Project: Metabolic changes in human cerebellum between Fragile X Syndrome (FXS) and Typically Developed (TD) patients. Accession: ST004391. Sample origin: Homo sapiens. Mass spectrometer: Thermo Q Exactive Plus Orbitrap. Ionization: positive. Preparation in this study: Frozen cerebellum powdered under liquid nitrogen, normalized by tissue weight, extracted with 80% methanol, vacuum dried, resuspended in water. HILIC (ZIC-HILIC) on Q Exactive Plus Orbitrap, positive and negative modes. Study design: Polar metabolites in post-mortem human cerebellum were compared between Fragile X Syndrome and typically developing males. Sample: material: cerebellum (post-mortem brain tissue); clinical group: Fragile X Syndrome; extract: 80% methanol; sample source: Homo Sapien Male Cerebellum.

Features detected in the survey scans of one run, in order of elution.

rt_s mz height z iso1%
498 112.018 4.5e4 - -
498 114.980 4.2e4 - -
500 147.058 1.6e5 - -
500 330.006 9.8e4 - -
500 244.165 8.8e4 - -
500 251.036 5.8e4 - -
500 536.165 4.6e4 - -
500 163.978 4.6e4 - -
500 159.006 4.5e4 - -
500 205.086 4.5e4 - -
500 170.093 4.4e4 - -
500 143.049 4.3e4 - -
500 523.047 3.7e4 - -
500 365.966 3.2e4 - -
500 125.082 2.6e4 - -
501 349.992 1.1e5 - -
501 272.171 1.0e5 - -
501 237.164 4.6e4 - -
501 210.072 4.5e4 - -
501 141.102 3.6e4 - -
503 155.043 9.2e4 - -
503 316.055 8.9e4 - -
503 186.017 5.8e4 - -
503 147.055 5.0e4 - -
503 252.144 4.5e4 - -
504 185.960 9.7e4 - -
504 263.995 8.3e4 - -
506 333.169 1.7e5 - -
506 664.115 7.8e4 - -
506 360.150 4.2e4 - -
506 231.111 3.9e4 - -
506 109.101 3.6e4 - -
506 210.196 3.5e4 - -
506 174.007 3.4e4 - -
506 244.191 3.4e4 - -
506 208.133 3.1e4 - -
506 168.069 2.9e4 - -
506 230.248 2.9e4 - -
506 100.040 2.5e4 - -
507 576.193 1.0e5 - -
507 230.007 6.0e4 - -
507 206.139 5.3e4 - -
507 314.951 4.1e4 - -
507 201.160 3.7e4 - -
507 126.103 3.6e4 - -
507 214.180 3.3e4 - -
507 313.175 3.3e4 - -
507 152.071 2.9e4 - -
509 177.025 5.3e4 - -
510 198.007 2.3e5 - -
510 159.990 3.8e4 - -
510 162.983 3.4e4 - -
510 95.086 2.8e4 - -
511 137.946 2.3e4 - -
513 172.060 2.3e5 - -
513 212.053 1.7e5 - -
513 666.131 5.8e4 - -
513 144.927 5.5e4 - -
513 222.962 3.8e4 - -
513 250.927 3.7e4 - -
513 298.956 3.5e4 - -
513 213.123 3.3e4 - -
513 256.916 2.9e4 - -
514 128.954 9.0e4 - -
514 234.035 4.7e4 - -
514 242.043 3.8e4 - -
514 307.948 3.2e4 - -
514 274.274 2.9e4 - -
516 264.119 2.3e5 - -
516 79.042 7.1e4 - -
516 168.044 4.6e4 - -
516 177.106 3.6e4 - -
516 162.907 3.4e4 - -
516 186.149 3.0e4 - -
516 153.091 2.4e4 - -
516 234.185 2.1e4 - -
517 80.050 2.1e5 - -
517 150.014 1.0e5 - -
517 82.066 5.2e4 - -
517 364.010 2.9e4 - -
517 164.092 2.7e4 - -
517 75.056 2.5e4 - -
517 106.053 2.4e4 - -
517 140.126 2.1e4 - -
519 202.071 1.9e5 - -
519 128.996 4.9e4 - -
519 206.083 3.6e4 - -
519 107.054 3.3e4 - -
519 117.066 2.6e4 - -
520 380.095 7.8e4 - -
520 331.004 6.6e4 - -
520 104.075 5.8e4 - -
520 172.986 5.6e4 - -
520 202.996 5.0e4 - -
520 228.027 4.3e4 - -
520 577.413 3.2e4 - -
520 180.102 3.1e4 - -
520 352.055 2.8e4 - -
520 267.174 2.3e4 - -
522 227.114 1.5e5 - -
